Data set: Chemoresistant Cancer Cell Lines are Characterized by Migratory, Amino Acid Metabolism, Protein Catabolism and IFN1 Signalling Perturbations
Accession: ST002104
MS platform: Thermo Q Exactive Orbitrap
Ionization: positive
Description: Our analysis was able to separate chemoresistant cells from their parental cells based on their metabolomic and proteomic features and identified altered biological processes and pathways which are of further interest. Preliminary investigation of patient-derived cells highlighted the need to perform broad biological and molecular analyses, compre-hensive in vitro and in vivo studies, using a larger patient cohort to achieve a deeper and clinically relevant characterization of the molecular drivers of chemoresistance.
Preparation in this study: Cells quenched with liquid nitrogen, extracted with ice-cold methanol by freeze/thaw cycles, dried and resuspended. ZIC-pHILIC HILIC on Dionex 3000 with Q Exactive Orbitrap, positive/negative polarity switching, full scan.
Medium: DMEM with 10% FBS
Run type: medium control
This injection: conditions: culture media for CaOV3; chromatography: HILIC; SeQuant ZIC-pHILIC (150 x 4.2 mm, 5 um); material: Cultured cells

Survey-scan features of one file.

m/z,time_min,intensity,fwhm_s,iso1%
235.0803,8.30,7.4e5,30,-
489.1781,8.30,6.4e5,6,-
243.1034,8.30,4.8e5,16,-
228.2992,8.31,7.9e5,15,-
130.0498,8.31,7.7e5,15,-
90.0914,8.31,7.3e5,45,-
353.0931,8.31,6.0e5,5,-
233.8907,8.31,5.8e5,5,-
146.9346,8.31,5.7e5,19,-
250.0510,8.33,1.2e6,18,-
227.1873,8.33,7.1e5,45,-
462.1292,8.33,6.3e5,9,-
441.1522,8.34,7.9e5,18,-
154.0500,8.36,1.7e6,11,-
305.1244,8.36,6.9e5,15,-
186.1125,8.37,3.3e6,15,-
301.0355,8.37,2.3e6,44,-
184.0606,8.37,9.9e5,15,-
114.0551,8.37,5.7e5,10,-
120.0654,8.39,6.5e5,12,-
198.0971,8.39,5.2e5,7,-
440.1486,8.40,3.4e6,16,-
244.0977,8.40,1.4e6,16,-
397.0805,8.40,1.0e6,33,-
331.2538,8.40,7.3e5,15,-
166.9803,8.40,6.3e5,5,-
123.9549,8.40,5.3e5,11,-
222.0874,8.42,1.2e6,14,-
268.1040,8.42,1.2e6,14,-
103.9503,8.42,4.8e5,15,-
197.1286,8.43,2.5e6,16,-
586.1858,8.43,1.4e6,20,-
370.7526,8.45,7.5e5,5,-
137.0458,8.46,1.3e6,12,-
413.2884,8.46,8.6e5,55,-
90.0550,8.46,7.2e5,15,-
279.1592,8.46,7.0e5,15,-
171.1490,8.46,6.4e5,9,-
331.1088,8.46,5.5e5,8,-
100.1121,8.46,4.7e5,5,-
145.0043,8.48,2.7e6,18,-
150.1125,8.48,2.0e6,19,-
146.9605,8.48,1.6e6,11,-
212.0610,8.48,1.2e6,8,-
246.1141,8.48,1.0e6,12,-
92.0583,8.48,7.5e5,16,-
217.1069,8.48,6.4e5,11,-
324.0919,8.48,6.2e5,9,-
619.1871,8.48,5.8e5,5,-
594.2091,8.49,1.6e6,17,-
257.1130,8.49,1.3e6,14,-
136.0755,8.49,5.5e5,7,-
202.1074,8.51,1.9e6,17,-
231.1341,8.51,7.9e5,21,-
433.2033,8.52,1.7e6,16,-
466.2041,8.52,9.6e5,14,-
267.1734,8.52,8.9e5,15,-
441.2257,8.54,1.6e6,10,-
523.2224,8.54,1.3e6,22,-
140.0377,8.54,9.5e5,11,-
322.8274,8.54,7.8e5,11,-
1079.3148,8.54,6.3e5,10,-
105.9569,8.54,5.7e5,5,-
151.0966,8.54,5.1e5,9,-
224.1114,8.55,3.3e6,15,-
481.1750,8.55,2.7e6,14,-
443.2239,8.55,1.9e6,9,-
596.2070,8.55,1.5e6,15,-
415.0382,8.55,1.4e6,16,-
239.1410,8.55,1.4e6,13,-
576.2247,8.55,1.3e6,12,-
134.0270,8.55,1.2e6,15,-
572.2267,8.57,2.1e6,13,59
132.0655,8.57,1.8e6,14,-
184.0970,8.57,1.1e6,15,-
324.8657,8.57,8.3e5,7,-
374.7483,8.57,7.1e5,6,-
353.0571,8.58,1.4e6,12,-
114.0373,8.58,1.1e6,15,-
340.7388,8.58,7.6e5,8,-
322.8672,8.58,7.6e5,18,-
103.9589,8.58,7.4e5,7,-
91.0547,8.60,3.3e6,15,-
88.2781,8.60,1.5e6,14,-
227.0849,8.60,1.3e6,12,-
371.0410,8.60,9.4e5,21,-
128.0528,8.60,8.1e5,16,-
165.0581,8.60,8.0e5,12,-
173.1285,8.60,5.7e5,18,-
335.1055,8.61,3.0e6,15,-
91.0515,8.61,1.6e6,15,-
246.0985,8.61,1.4e6,14,-
482.1772,8.61,1.1e6,12,-
174.0583,8.61,9.3e5,11,-
767.1418,8.61,8.8e5,8,-
1057.3321,8.63,6.8e5,7,-
524.2240,8.63,6.3e5,18,-
353.0709,8.64,3.1e6,15,-
353.1893,8.64,1.7e6,9,-
353.0318,8.64,1.3e6,5,-
144.9595,8.64,1.1e6,6,-
146.9564,8.64,7.1e5,6,-
353.0806,8.66,2.8e6,15,-
138.0662,8.66,1.3e6,12,-
370.0408,8.66,6.6e5,5,-
90.0550,8.66,6.1e5,12,-
249.1847,8.66,5.9e5,30,-
788.6124,8.66,4.9e5,9,-
258.1081,8.68,1.9e6,10,-
391.9666,8.68,1.2e6,15,-
417.0366,8.68,9.9e5,22,-
569.8312,8.68,4.9e5,5,-
215.0940,8.68,4.9e5,11,-
729.2068,8.69,1.5e6,18,-
456.1800,8.69,1.0e6,25,-
743.1802,8.69,8.2e5,19,-
324.8656,8.69,6.9e5,7,-
462.8496,8.69,6.7e5,17,-
242.2474,8.69,6.4e5,8,-
591.6449,8.69,6.2e5,7,-
398.1741,8.72,1.6e6,22,-
389.9677,8.72,1.5e6,18,-
478.9008,8.72,1.2e6,12,-
353.0442,8.72,1.2e6,13,-
112.0506,8.72,1.1e6,10,-
227.1023,8.72,7.2e5,10,-
221.0920,8.72,7.0e5,12,-
279.1590,8.72,6.4e5,29,-
480.8993,8.74,1.3e6,20,-
180.0768,8.74,1.3e6,9,-
303.0336,8.74,1.3e6,13,-
557.1914,8.74,7.8e5,9,-
114.0915,8.74,6.5e5,15,-
413.2877,8.74,6.4e5,8,-
134.1177,8.74,5.6e5,12,-
156.0767,8.77,6.0e5,29,-
391.0725,8.78,2.0e6,30,23
301.0356,8.80,2.5e6,14,-
242.1133,8.80,1.6e6,15,-
144.9571,8.80,1.1e6,15,-
331.2538,8.80,1.0e6,14,-
593.6414,8.80,8.3e5,34,-
158.1175,8.80,6.6e5,15,-
173.0807,8.80,5.5e5,11,-
144.9625,8.81,3.3e6,9,-
146.9602,8.81,1.6e6,9,-
222.0793,8.81,8.8e5,16,-
228.2988,8.81,8.7e5,12,-
329.1424,8.81,8.0e5,16,-
118.0824,8.81,5.9e5,13,-
462.3499,8.83,1.4e6,10,-
142.0861,8.83,6.6e5,26,-
394.1855,8.83,6.5e5,13,-
126.0551,8.83,4.5e5,8,-
126.0662,8.84,1.4e6,15,-
239.1025,8.84,1.2e6,11,-
579.1729,8.84,7.9e5,7,-
370.7524,8.84,6.0e5,14,-
215.1390,8.84,4.5e5,8,-
100.1121,8.86,5.7e5,35,-
130.9665,8.87,3.1e6,130,-
145.0049,8.87,2.4e6,15,-
146.9897,8.87,1.8e6,33,-
232.1907,8.87,6.7e5,23,-
336.1796,8.87,4.8e5,11,-
397.0800,8.89,8.1e5,16,-
212.1225,8.89,5.7e5,8,-
95.0604,8.90,1.5e6,114,-
416.7790,8.90,1.3e6,19,-
250.1397,8.90,1.3e6,11,-
114.0550,8.90,1.1e6,19,-
227.1027,8.90,7.6e5,13,-
88.0756,8.90,6.1e5,12,-
215.0353,8.92,1.5e6,20,-
350.1206,8.92,1.4e6,14,-
165.0757,8.92,8.9e5,17,-
215.0937,8.92,6.3e5,8,-
255.0974,8.93,1.5e6,13,-
195.1227,8.93,9.3e5,50,-
215.1029,8.93,7.3e5,35,-
104.9590,8.93,7.2e5,36,-
229.1810,8.93,6.5e5,46,-
146.9335,8.93,5.9e5,29,-
146.0752,8.93,5.7e5,16,-
312.1054,8.95,1.9e6,14,-
147.0845,8.95,1.6e6,15,-
144.9352,8.95,1.2e6,87,-
164.9814,8.95,1.1e6,27,-
356.8177,8.95,9.4e5,18,-
356.2790,8.95,7.3e5,14,-
131.9616,8.96,7.5e5,28,-
200.0919,8.98,1.7e6,40,-
265.8869,8.98,9.7e5,16,-
358.8153,8.98,4.7e5,6,-
86.0600,8.99,2.2e6,18,-
237.0869,8.99,1.6e6,16,-
351.2501,8.99,8.5e5,26,-
600.4045,8.99,7.9e5,25,-
182.1022,9.01,2.1e6,12,-
159.0765,9.01,1.9e6,13,-
128.0707,9.01,1.9e6,21,-
330.1236,9.01,1.4e6,16,-
354.8193,9.01,7.9e5,13,-
130.0497,9.01,7.8e5,33,-
701.4919,9.01,7.6e5,43,-
150.1125,9.02,2.2e6,17,-
146.9997,9.02,1.9e6,5,-
166.9803,9.02,8.2e5,28,-
217.0334,9.02,6.5e5,20,-
235.8884,9.02,6.4e5,5,-
228.2253,9.02,6.4e5,6,-
121.9580,9.05,1.2e6,49,-
160.0967,9.05,1.0e6,27,-
144.9571,9.05,9.7e5,16,-
90.0914,9.05,8.8e5,32,-
180.0867,9.05,8.2e5,6,-
144.1021,9.05,7.0e5,8,-
178.1074,9.07,1.3e6,21,-
244.8784,9.07,1.0e6,19,-
128.9535,9.07,1.0e6,26,-
235.0802,9.07,9.2e5,22,-
192.0518,9.07,7.8e5,17,-
236.0726,9.07,5.6e5,12,-
227.1874,9.09,6.3e5,17,-
162.9845,9.10,2.0e6,55,-
144.9380,9.10,1.2e6,45,-
162.0761,9.10,7.9e5,33,-
151.8615,9.10,7.7e5,32,-
120.0656,9.10,4.9e5,22,-
145.0044,9.12,3.3e6,5,-
144.9634,9.12,2.4e6,5,-
146.9924,9.12,1.6e6,38,-
147.0031,9.12,1.6e6,5,-
139.0424,9.12,1.5e6,10,-
242.8805,9.12,1.2e6,20,-
145.0263,9.12,1.1e6,31,-
244.0140,9.12,1.1e6,19,-
146.9608,9.12,1.0e6,10,-
445.1650,9.12,9.3e5,17,-
332.1217,9.12,8.0e5,13,-
212.0540,9.12,5.5e5,16,-
144.9727,9.13,2.7e6,86,-
147.9775,9.13,1.9e6,77,-
233.8759,9.13,5.1e5,6,-
144.9664,9.15,2.3e6,36,-
191.0776,9.15,2.2e6,10,-
213.0594,9.15,2.2e6,9,-
241.1546,9.15,1.4e6,16,-
210.8989,9.15,1.1e6,25,-
138.0548,9.15,4.8e5,7,-
144.9977,9.16,2.2e6,34,-
146.1651,9.16,8.5e5,21,-
174.0763,9.16,8.4e5,16,-
228.2310,9.16,5.8e5,8,-
145.0009,9.18,2.2e6,5,-
316.1365,9.18,1.7e6,38,-
472.3765,9.18,8.2e5,20,-
395.2149,9.18,8.0e5,9,-
462.8510,9.18,6.4e5,7,-
274.0250,9.18,6.0e5,12,-
369.1112,9.19,8.7e5,21,-
218.1023,9.21,1.7e6,26,-
132.9647,9.21,1.5e6,65,-
153.8595,9.21,7.1e5,35,-
355.2224,9.21,6.3e5,17,-
349.7660,9.22,1.4e6,52,-
146.9579,9.22,9.6e5,9,-
244.2633,9.22,6.1e5,16,-
123.9550,9.24,7.7e5,48,-
386.9446,9.24,6.9e5,4,-
375.2386,9.25,1.4e6,15,-
141.1136,9.27,3.1e6,62,-
349.2644,9.27,2.8e6,55,-
218.0180,9.27,1.5e6,15,-
139.0502,9.27,8.3e5,31,-
92.0584,9.27,6.8e5,16,-
326.1568,9.28,1.4e6,14,-
258.1696,9.28,8.1e5,10,-
388.9431,9.28,5.5e5,10,-
249.1068,9.30,1.3e6,9,-
486.2921,9.31,2.9e6,10,29
398.8761,9.31,2.9e6,11,-
340.2373,9.31,2.6e6,11,28
177.9861,9.31,1.4e6,15,-
170.0812,9.31,5.9e5,9,-
144.9613,9.33,1.8e6,5,-
86.0713,9.33,1.3e6,14,-
412.7827,9.33,9.9e5,26,-
146.9601,9.33,8.7e5,18,-
402.1037,9.33,6.7e5,7,-
152.0220,9.34,9.7e5,15,-
576.7406,9.34,5.1e5,8,-
292.0486,9.36,3.3e6,14,-
178.0862,9.36,2.9e6,15,-
485.8105,9.36,2.5e6,13,-
487.8084,9.36,1.7e6,15,-
483.8122,9.36,1.4e6,13,-
407.2131,9.36,7.8e5,6,-
220.0162,9.36,6.8e5,14,-
148.0605,9.37,3.4e6,14,-
158.1175,9.37,1.6e6,16,-
593.6419,9.37,8.8e5,14,-
347.1360,9.37,5.9e5,12,-
339.1408,9.39,1.8e6,10,-
146.9909,9.39,1.4e6,17,-
166.9803,9.39,7.6e5,18,-
374.7490,9.39,7.4e5,50,-
153.8595,9.39,5.9e5,7,-
227.1874,9.40,6.6e5,5,-
170.0923,9.40,6.2e5,12,-
100.1122,9.40,5.6e5,16,-
181.0529,9.42,7.9e5,10,-
190.1075,9.42,6.3e5,10,-
226.0822,9.43,1.7e6,13,-
289.1180,9.43,1.4e6,17,-
300.2050,9.43,1.4e6,9,-
227.6768,9.43,1.0e6,13,-
370.7530,9.43,8.4e5,8,-
395.2151,9.43,8.0e5,9,-
290.1227,9.43,6.1e5,10,-
445.1647,9.45,1.7e6,12,-
146.9683,9.45,1.5e6,93,-
139.0503,9.45,6.0e5,7,-
145.0277,9.46,1.4e6,149,-
298.1144,9.46,1.2e6,13,-
244.8783,9.46,9.6e5,10,-
416.7783,9.46,9.5e5,24,-
331.2542,9.46,8.2e5,10,-
330.1234,9.46,7.7e5,12,-
413.2883,9.46,7.4e5,15,-
90.0915,9.46,5.8e5,15,-
237.0867,9.48,2.2e6,15,-
146.9926,9.48,1.3e6,13,-
172.1163,9.48,7.7e5,62,-
125.9536,9.48,5.4e5,7,-
250.0512,9.49,2.5e6,29,-
244.0140,9.49,8.1e5,11,-
423.1837,9.49,6.2e5,13,-
89.1074,9.49,5.3e5,10,-
103.9509,9.49,4.7e5,10,-
276.1443,9.51,1.7e6,14,-
144.9668,9.51,1.5e6,27,-
242.8806,9.51,6.5e5,5,-
210.0503,9.54,1.8e6,22,-
421.1384,9.54,6.4e5,11,-
378.1771,9.56,1.9e6,15,-
295.1581,9.56,1.7e6,31,-
227.1874,9.56,7.3e5,33,-
249.1846,9.56,6.9e5,12,-
548.2967,9.56,5.9e5,7,-
166.0623,9.57,1.5e6,6,-
276.7276,9.57,1.2e6,9,-
168.0769,9.57,1.2e6,8,-
478.1467,9.59,2.7e6,14,27
162.0760,9.62,9.5e5,25,-
267.0586,9.62,8.8e5,8,-
255.0185,9.62,6.9e5,10,-
270.0376,9.62,6.8e5,8,-
412.7827,9.62,6.6e5,10,-
392.0789,9.63,1.4e6,12,-
558.1593,9.63,1.1e6,8,-
144.0807,9.63,7.8e5,15,-
324.8657,9.63,7.6e5,14,-
279.1589,9.63,7.3e5,6,-
104.0620,9.63,6.1e5,10,-
207.1128,9.65,2.3e6,12,-
559.1574,9.65,1.2e6,8,48
156.0769,9.65,1.0e6,20,-
269.1244,9.65,8.2e5,9,-
158.0922,9.65,5.4e5,14,-
231.1336,9.65,5.0e5,11,-
145.0009,9.66,2.1e6,5,-
91.0543,9.66,1.4e6,13,-
353.1470,9.66,1.2e6,12,-
193.0948,9.66,1.1e6,17,-
600.4042,9.66,1.0e6,37,-
383.2174,9.66,9.6e5,47,-
538.3118,9.66,9.5e5,9,-
241.1544,9.66,9.4e5,15,-
167.0837,9.68,2.5e6,12,-
202.1075,9.68,1.7e6,15,-
557.1576,9.68,1.6e6,8,-
190.0858,9.68,1.5e6,15,-
392.2541,9.68,8.3e5,18,-
204.0423,9.68,7.6e5,14,-
121.0777,9.68,6.5e5,18,-
414.0610,9.68,6.0e5,5,-
341.1919,9.69,1.0e6,10,-
153.8597,9.69,5.1e5,11,-
121.0648,9.69,5.0e5,9,-
107.0492,9.71,1.8e6,12,-
175.1102,9.71,1.4e6,16,-
146.9926,9.71,1.4e6,13,-
212.1162,9.71,1.2e6,24,-
215.0352,9.71,9.4e5,15,-
111.0811,9.71,8.5e5,11,-
393.0830,9.71,8.4e5,11,-
150.0760,9.71,7.7e5,12,-
340.7387,9.71,7.5e5,7,-
374.7492,9.71,6.2e5,13,-
